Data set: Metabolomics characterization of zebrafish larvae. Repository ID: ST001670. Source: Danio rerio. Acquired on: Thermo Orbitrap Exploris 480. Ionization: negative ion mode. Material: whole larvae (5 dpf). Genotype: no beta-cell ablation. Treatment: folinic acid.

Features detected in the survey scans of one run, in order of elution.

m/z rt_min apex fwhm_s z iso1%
374.075 7.80 1.9e5 5 - -
272.065 7.80 1.4e5 5 - -
647.265 7.80 1.4e5 5 - -
113.036 7.80 1.4e5 8 - -
697.257 7.80 8.1e4 5 - -
223.994 7.80 7.5e4 7 - -
639.263 7.80 7.4e4 7 - -
646.762 7.80 7.1e4 5 - -
257.070 7.80 7.0e4 7 - -
104.031 7.80 6.2e4 4 - -
669.773 7.80 6.1e4 9 - -
342.119 7.81 2.7e5 4 1 16
222.062 7.81 2.7e5 5 1 11
239.077 7.81 2.3e5 5 1 13
761.312 7.81 1.1e5 6 - -
384.099 7.81 1.1e5 5 - -
275.094 7.81 1.1e5 6 - -
114.020 7.81 8.2e4 12 - -
251.005 7.81 6.8e4 5 - -
240.120 7.81 6.4e4 5 - -
277.033 7.81 6.1e4 4 - -
91.004 7.81 5.8e4 30 - -
784.826 7.82 1.0e5 4 - -
88.004 7.83 2.2e5 23 - -
780.289 7.83 9.5e4 6 - -
670.275 7.83 6.7e4 7 - -
761.814 7.85 3.2e5 6 2 140
754.805 7.85 1.8e5 5 2 141
188.068 7.85 9.8e4 5 - -
753.807 7.85 8.1e4 8 2 109
81.368 7.85 8.0e4 3 - -
760.810 7.85 7.3e4 6 - -
731.301 7.86 6.1e5 6 - -
730.800 7.86 3.6e5 6 - -
780.791 7.86 2.2e5 5 2 147
730.298 7.86 2.0e5 5 - -
722.797 7.86 1.0e5 6 2 137
729.295 7.87 1.1e5 3 2 104
157.123 7.87 5.7e4 45 - -
179.038 7.89 1.6e5 97 - -
387.114 7.89 1.2e5 6 - -
837.339 7.89 8.4e4 7 2 155
814.334 7.90 5.3e5 6 - -
845.850 7.90 5.0e5 5 2 138
864.827 7.90 3.6e5 6 2 155
401.130 7.90 2.8e5 6 1 13
838.842 7.90 2.6e5 6 2 145
439.086 7.90 2.3e5 6 1 13
845.348 7.90 2.3e5 6 - -
813.832 7.90 2.3e5 6 - -
341.109 7.90 1.9e5 4 1 16
807.335 7.90 1.8e5 5 - -
161.046 7.90 1.6e5 12 - -
90.706 7.90 1.6e5 5 - -
384.115 7.90 1.4e5 6 1 17
813.331 7.90 1.4e5 6 - -
863.824 7.90 1.1e5 5 2 156
90.650 7.90 1.1e5 5 - -
806.834 7.90 1.0e5 4 - -
844.345 7.90 8.9e4 5 2 143
176.949 7.90 8.6e4 9 - -
458.226 7.90 8.3e4 4 - -
888.296 7.90 7.4e4 6 3 156
854.615 7.90 6.3e4 3 - -
156.997 7.92 1.7e5 30 - -
174.954 7.92 9.0e4 10 - -
156.001 7.92 7.0e4 79 - -
158.939 7.92 7.0e4 36 - -
361.037 7.92 5.8e4 6 - -
761.757 7.94 1.9e5 6 2 65
357.178 7.94 1.4e5 6 1 19
711.233 7.94 1.1e5 4 2 48
265.075 7.94 9.5e4 97 - -
812.829 7.94 6.3e4 6 - -
353.149 7.96 2.0e5 8 - -
451.126 7.96 1.5e5 12 - -
413.170 7.96 1.5e5 6 - -
102.020 7.96 1.2e5 71 - -
302.147 7.96 1.1e5 5 - -
119.017 7.96 7.7e4 93 - -
225.061 7.97 2.7e5 4 1 8
120.032 7.97 2.2e5 4 - -
365.051 7.97 1.0e5 28 - -
318.169 7.97 1.0e5 5 - -
277.033 7.97 8.7e4 6 - -
399.155 7.97 7.3e4 8 - -
229.094 7.97 6.4e4 11 - -
278.113 7.97 5.9e4 6 - -
274.141 7.99 4.3e5 5 1 13
898.370 7.99 2.4e5 6 2 175
897.367 7.99 7.4e4 5 - -
288.169 8.00 2.1e5 5 - -
897.869 8.00 1.3e5 6 - -
94.981 8.00 1.0e5 32 - -
288.131 8.02 3.1e5 5 1 10
117.046 8.02 1.4e5 77 - -
270.003 8.02 7.5e4 67 - -
118.016 8.02 6.5e4 41 - -
842.784 8.02 5.5e4 5 2 72
286.189 8.03 1.1e5 9 - -
252.039 8.04 1.6e5 15 - -
485.161 8.05 7.2e4 7 - -
119.035 8.08 3.0e5 4 - -
124.002 8.08 2.1e5 23 - -
140.986 8.09 1.9e5 94 - -
88.988 8.09 1.1e5 17 - -
338.126 8.10 5.8e4 6 - -
124.002 8.11 2.1e5 7 - -
266.088 8.11 5.6e4 8 1 23
258.182 8.12 1.8e5 7 1 14
188.104 8.12 1.5e5 9 1 12
239.115 8.12 1.1e5 6 - -
252.988 8.12 7.0e4 19 - -
228.144 8.12 6.9e4 6 - -
205.119 8.14 2.8e5 9 - -
155.059 8.14 5.6e4 25 - -
112.986 8.15 1.9e5 6 - -
191.104 8.15 9.5e4 10 - -
208.119 8.16 2.2e5 10 1 9
155.066 8.17 3.0e5 26 - -
120.032 8.18 2.1e5 18 - -
309.132 8.18 8.1e4 15 - -
348.196 8.18 6.0e4 5 - -
93.021 8.19 9.7e4 29 - -
243.090 8.21 5.7e4 8 - -
244.093 8.22 3.2e5 8 - -
267.079 8.22 1.2e5 6 - -
247.093 8.22 8.0e4 7 - -
197.102 8.23 4.3e5 6 - -
119.035 8.23 2.9e5 7 - -
220.088 8.23 2.0e5 7 - -
296.083 8.23 1.3e5 6 - -
243.042 8.23 1.1e5 8 1 11
197.109 8.23 7.9e4 5 - -
196.099 8.23 7.1e4 6 - -
343.074 8.23 7.0e4 8 - -
319.037 8.23 6.8e4 6 - -
272.173 8.27 5.5e4 6 - -
124.002 8.30 3.0e5 6 - -
83.025 8.30 1.2e5 33 - -
195.051 8.31 4.8e5 56 - -
96.976 8.31 5.8e4 6 - -
194.906 8.32 4.7e5 45 - -
119.035 8.32 2.6e5 6 - -
116.929 8.32 2.1e5 15 - -
78.959 8.32 2.0e5 7 - -
94.981 8.32 7.7e4 6 - -
689.295 8.34 6.1e4 6 - -
127.001 8.37 3.2e5 25 - -
88.004 8.38 1.4e5 4 - -
195.906 8.38 8.1e4 27 - -
124.002 8.40 3.4e5 4 - -
178.973 8.40 1.4e5 61 - -
119.035 8.42 2.5e5 5 - -
244.167 8.44 7.1e4 6 - -
232.925 8.45 7.2e4 38 - -
88.004 8.47 1.5e5 9 - -
85.004 8.48 4.4e5 4 - -
112.986 8.48 2.2e5 9 - -
94.981 8.48 1.0e5 14 - -
232.979 8.48 7.7e4 49 - -
119.035 8.49 2.8e5 7 - -
274.152 8.49 1.0e5 6 - -
236.065 8.49 6.2e4 43 - -
124.002 8.50 3.0e5 4 1 5
196.994 8.51 8.9e4 46 - -
120.032 8.53 1.9e5 13 - -
98.025 8.53 9.3e4 17 - -
166.984 8.53 7.9e4 76 - -
124.002 8.55 3.3e5 4 1 4
116.929 8.56 1.4e5 11 - -
78.959 8.56 1.4e5 7 - -
93.021 8.59 7.8e4 13 - -
223.020 8.60 5.6e4 46 - -
112.986 8.61 2.1e5 6 - -
88.004 8.61 1.3e5 4 - -
680.290 8.62 1.2e5 7 1 9
246.146 8.62 9.4e4 7 - -
679.788 8.62 7.8e4 7 - -
83.025 8.64 1.6e5 4 - -
106.041 8.64 1.1e5 25 - -
78.959 8.66 1.3e5 10 - -
763.825 8.67 9.4e4 6 1 21
764.326 8.69 1.5e5 7 - -
88.004 8.70 1.4e5 10 - -
121.030 8.71 2.3e5 9 - -
93.009 8.73 1.7e5 4 - -
120.032 8.73 1.6e5 8 - -
103.015 8.73 1.4e5 42 - -
127.001 8.75 3.9e5 34 - -
232.130 8.75 5.5e4 6 - -
112.986 8.76 2.5e5 12 - -
94.981 8.76 1.2e5 16 - -
116.929 8.80 1.7e5 4 - -
78.959 8.82 1.1e5 7 - -
120.032 8.85 1.7e5 7 - -
103.015 8.85 1.2e5 9 - -
93.009 8.86 1.2e5 6 - -
98.025 8.86 1.1e5 20 - -
88.004 8.87 1.4e5 38 - -
109.986 8.87 8.3e4 55 - -
124.002 8.88 3.5e5 13 - -
83.025 8.88 2.4e5 7 1 4
99.006 8.88 7.0e4 44 - -
240.871 8.88 6.6e4 44 - -
162.893 8.88 6.3e4 69 - -
172.958 8.90 4.1e5 49 - -
116.929 8.93 2.1e5 7 - -
202.091 8.93 5.9e4 24 - -
97.041 8.93 5.5e4 30 - -
120.032 8.95 1.6e5 3 - -
272.883 8.95 7.8e4 14 - -
236.953 8.95 6.5e4 17 - -
119.035 8.97 2.6e5 26 - -
83.025 8.98 2.1e5 8 - -
112.986 9.00 2.1e5 4 - -
216.135 9.00 6.2e4 5 - -
78.959 9.01 8.9e4 4 - -
134.047 9.03 1.0e5 4 - -
187.001 9.05 1.2e5 22 - -
294.903 9.07 7.2e4 8 - -
296.919 9.08 1.7e5 6 - -
292.924 9.08 1.0e5 18 - -
392.880 9.08 9.8e4 5 - -
616.887 9.08 8.6e4 15 - -
112.999 9.08 7.5e4 6 - -
293.919 9.08 7.0e4 3 - -
506.888 9.09 4.5e5 16 - -
394.896 9.09 2.9e5 5 - -
194.947 9.09 2.6e5 9 - -
508.886 9.09 2.1e5 3 - -
428.856 9.09 1.5e5 5 - -
114.980 9.09 1.1e5 23 - -
157.004 9.09 1.0e5 16 - -
574.818 9.09 6.6e4 6 - -
391.896 9.09 5.9e4 7 - -
224.978 9.09 5.6e4 11 - -
337.927 9.10 4.8e5 13 - -
83.025 9.10 4.4e5 2 - -
156.984 9.10 4.2e5 4 - -
686.811 9.10 4.2e5 5 - -
356.940 9.10 3.3e5 5 - -
532.925 9.10 2.8e5 13 - -
784.788 9.10 2.7e5 13 - -
588.834 9.10 2.4e5 5 - -
604.866 9.10 2.2e5 5 - -
242.950 9.10 2.1e5 16 - -
103.015 9.10 1.9e5 24 - -
440.903 9.10 1.9e5 10 - -
688.810 9.10 1.8e5 7 - -
882.764 9.10 1.8e5 12 - -
312.933 9.10 1.8e5 3 - -
786.786 9.10 1.8e5 5 - -
434.910 9.10 1.7e5 12 - -
436.946 9.10 1.5e5 9 - -
630.902 9.10 1.4e5 5 - -
672.795 9.10 1.4e5 5 1 37
537.883 9.10 1.3e5 8 - -
884.763 9.10 1.3e5 4 - -
101.024 9.10 1.3e5 16 - -
252.039 9.10 1.3e5 10 - -
526.834 9.10 1.2e5 5 - -
157.043 9.10 1.1e5 12 - -
770.772 9.10 1.1e5 16 - -
342.926 9.10 1.1e5 12 - -
632.896 9.10 1.1e5 5 - -
734.834 9.10 9.3e4 9 - -
435.951 9.10 9.2e4 4 - -
772.770 9.10 9.1e4 5 - -
396.894 9.10 9.1e4 4 - -
109.041 9.10 8.7e4 5 - -
97.978 9.10 8.6e4 13 - -
212.957 9.10 8.2e4 4 - -
91.030 9.10 7.8e4 9 - -
354.922 9.10 7.7e4 5 - -
86.025 9.10 7.4e4 3 - -
125.960 9.11 6.1e5 16 - -
122.960 9.11 2.8e5 14 - -
112.015 9.11 1.1e5 11 - -
118.016 9.11 6.4e4 5 - -
237.953 9.12 4.2e5 14 - -
629.860 9.12 3.6e5 8 1 19
435.905 9.12 3.6e5 12 - -
844.828 9.12 3.2e5 5 1 17
120.032 9.12 3.1e5 14 - -
825.815 9.12 2.0e5 7 - -
716.822 9.12 1.8e5 8 - -
517.868 9.12 1.8e5 9 - -
830.812 9.12 1.7e5 9 - -
843.832 9.12 1.5e5 9 - -
635.860 9.12 1.2e5 7 - -
71.876 9.12 9.9e4 9 - -
829.814 9.12 9.8e4 9 - -
421.889 9.12 9.1e4 12 - -
718.820 9.12 8.8e4 12 - -
534.924 9.12 8.4e4 14 - -
617.843 9.12 8.0e4 9 - -
337.975 9.12 7.3e4 6 - -
624.809 9.12 6.5e4 4 - -
109.015 9.12 5.9e4 5 - -
728.878 9.12 5.8e4 4 - -
255.971 9.14 5.8e5 14 - -
355.946 9.14 3.6e5 13 - -
159.992 9.14 2.8e5 16 - -
339.924 9.14 2.5e5 8 - -
226.937 9.14 1.8e5 14 - -
323.912 9.14 1.3e5 9 - -
538.881 9.14 1.1e5 12 - -
439.906 9.14 1.0e5 11 - -
423.887 9.14 9.8e4 8 - -
619.844 9.14 8.8e4 13 - -
341.921 9.14 6.5e4 4 - -
141.974 9.15 4.4e5 15 - -
126.955 9.15 1.2e5 9 - -
145.969 9.15 1.0e5 12 - -
129.955 9.16 3.3e5 13 - -
140.979 9.16 2.3e5 12 - -
257.969 9.16 9.7e4 13 - -
87.009 9.16 8.7e4 30 - -
730.837 9.17 5.2e5 12 1 26
842.829 9.17 4.8e5 8 - -
419.891 9.17 3.5e5 9 - -
828.814 9.17 3.0e5 7 - -
93.009 9.17 2.7e5 4 - -
326.912 9.17 2.0e5 15 - -
408.875 9.17 1.7e5 9 - -
310.898 9.17 1.6e5 5 - -
748.850 9.17 1.5e5 7 - -
814.798 9.17 1.5e5 9 - -
325.909 9.17 1.2e5 6 - -
506.852 9.17 1.2e5 9 - -
519.866 9.17 1.1e5 7 - -
130.958 9.17 1.1e5 13 - -
636.858 9.17 1.1e5 10 - -
532.887 9.17 9.0e4 13 - -
713.821 9.17 8.2e4 11 - -
521.866 9.17 8.2e4 9 - -
354.927 9.17 6.5e4 11 - -
485.068 9.17 6.5e4 6 - -
503.852 9.17 6.0e4 8 - -
454.918 9.18 4.6e5 9 - -
321.914 9.18 4.5e5 9 - -
618.845 9.18 3.4e5 10 - -
552.896 9.18 3.0e5 4 - -
551.901 9.18 3.0e5 8 - -
650.875 9.18 2.2e5 9 - -
533.882 9.18 2.1e5 9 - -
727.838 9.18 2.0e5 8 - -
631.859 9.18 1.6e5 9 - -
729.836 9.18 1.3e5 9 - -
827.813 9.18 1.1e5 6 - -
241.956 9.18 1.1e5 14 - -
318.914 9.18 9.4e4 11 - -
239.951 9.18 8.8e4 13 - -
811.798 9.18 7.6e4 9 - -
157.990 9.18 6.9e4 9 - -
424.889 9.19 3.0e5 9 - -
336.933 9.19 1.7e5 13 - -
620.843 9.19 1.2e5 9 - -
615.845 9.19 1.2e5 12 - -
341.931 9.19 7.5e4 10 - -
223.937 9.19 6.7e4 16 - -
520.868 9.20 4.4e5 11 - -
157.002 9.20 2.3e5 16 - -
522.866 9.20 1.7e5 9 - -
241.948 9.20 1.1e5 13 - -
884.761 9.20 8.4e4 5 - -
156.997 9.21 5.4e5 16 - -
127.958 9.24 5.7e4 14 - -
184.002 9.24 5.5e4 5 - -
330.880 9.25 1.7e5 18 - -
144.979 9.25 1.2e5 16 - -
160.993 9.25 7.7e4 5 - -
157.007 9.25 7.3e4 7 - -
390.901 9.25 6.8e4 10 - -
212.957 9.25 6.5e4 6 - -
409.915 9.25 5.9e4 9 - -
201.017 9.26 4.5e5 21 - -
492.873 9.26 1.4e5 17 - -
396.971 9.26 9.0e4 6 - -
121.016 9.26 8.7e4 42 - -
868.749 9.26 8.0e4 14 - -
494.949 9.26 7.4e4 5 - -
772.769 9.26 6.1e4 8 - -
83.025 9.27 4.9e5 4 - -
80.002 9.27 1.1e5 8 - -
92.025 9.27 8.8e4 5 - -
97.041 9.27 8.3e4 8 - -
91.030 9.27 7.8e4 5 - -
96.009 9.27 5.7e4 18 - -
136.052 9.27 5.5e4 7 - -
85.004 9.29 5.5e5 3 - -
75.009 9.29 2.4e5 5 - -
98.025 9.29 1.9e5 4 - -
106.041 9.29 1.9e5 5 - -
111.020 9.29 9.0e4 5 - -
86.025 9.29 8.0e4 6 - -
107.025 9.29 5.7e4 5 - -
84.009 9.29 5.6e4 4 - -
125.036 9.29 5.5e4 7 - -
